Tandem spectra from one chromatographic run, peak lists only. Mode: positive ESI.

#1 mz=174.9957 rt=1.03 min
big peaks (> 30 %): 116.9483 138.9694 156.9834 174.9991
mid-size peaks (5–30 %): 88.9945 106.9802 115.9838 124.9881 137.9753 140.9747 143.0050 150.9775 157.9857 158.0082

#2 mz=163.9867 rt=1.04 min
big peaks (> 30 %): 115.9902
mid-size peaks (5–30 %): 99.9616 115.9688 136.9578

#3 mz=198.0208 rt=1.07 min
big peaks (> 30 %): 120.9668 136.9415 138.9706 156.9844 157.9800 172.0272 174.9976
mid-size peaks (5–30 %): 58.9000 114.1029 118.9391 121.1132 123.9643 132.9782 134.9604

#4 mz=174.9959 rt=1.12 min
big peaks (> 30 %): 138.9687 140.9819 156.9815
mid-size peaks (5–30 %): 86.0284 107.0090 109.0779 120.9661 122.9715 124.9896 134.9572 152.9675 158.0060 166.9663 174.9983

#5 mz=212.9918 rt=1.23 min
big peaks (> 30 %): 90.9163 104.9686 120.9687 122.9867 124.9948 132.9736 168.9940 174.9898 194.9444
mid-size peaks (5–30 %): 66.9842 144.0112 203.1807

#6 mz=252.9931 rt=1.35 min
big peaks (> 30 %): 200.9529 216.9706 234.9822 252.9898
mid-size peaks (5–30 %): 101.9595 113.0338 147.9818 182.1283 191.9269 194.9778 198.9534 205.1517 217.9719 239.9683

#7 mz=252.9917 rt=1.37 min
big peaks (> 30 %): 138.9754 140.9369 172.9578 195.9406 198.9516 209.0674 213.9630 216.9658 225.0349 234.9838 235.0206 235.1610 240.1750 250.9792

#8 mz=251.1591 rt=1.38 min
big peaks (> 30 %): 155.1316 164.9451 167.0203 174.9661 180.0043 197.9798 198.9501 206.9411 216.9655 217.9757 229.7411 230.9584 232.1610 234.9816

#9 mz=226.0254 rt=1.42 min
big peaks (> 30 %): 128.9833 138.9828 148.9689 156.9978
mid-size peaks (5–30 %): 105.9697 106.9699 109.0426 120.9709 122.9817 139.9792 144.9515 153.9908 157.0364 178.9537

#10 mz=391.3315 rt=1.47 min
big peaks (> 30 %): 149.0412 234.9443 257.0287 261.1777 266.9154 281.9333 284.8955 290.3268 302.3531 336.9229 341.2920 368.9269 389.3068
mid-size peaks (5–30 %): 294.9508

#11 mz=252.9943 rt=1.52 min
big peaks (> 30 %): 111.0974 154.9482 158.9504 184.9516 191.9655 198.9551 216.9720 219.9697 234.9789 236.9834
mid-size peaks (5–30 %): 120.9643 123.0309 136.9950 199.9592

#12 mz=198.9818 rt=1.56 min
big peaks (> 30 %): 122.9646 138.9695 140.9786 150.9750 156.9809 158.9769 159.0036 170.9897 174.9991 175.9865
mid-size peaks (5–30 %): 120.9667 141.9762 157.9832 176.9913

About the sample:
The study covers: Acropora, Porites
MS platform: maXis
Extract: 70% methanol
Setting: Malden island
Material: coral or algae tissue disc
Method: maXis qTOF positive mode
Transect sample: D
Dataset: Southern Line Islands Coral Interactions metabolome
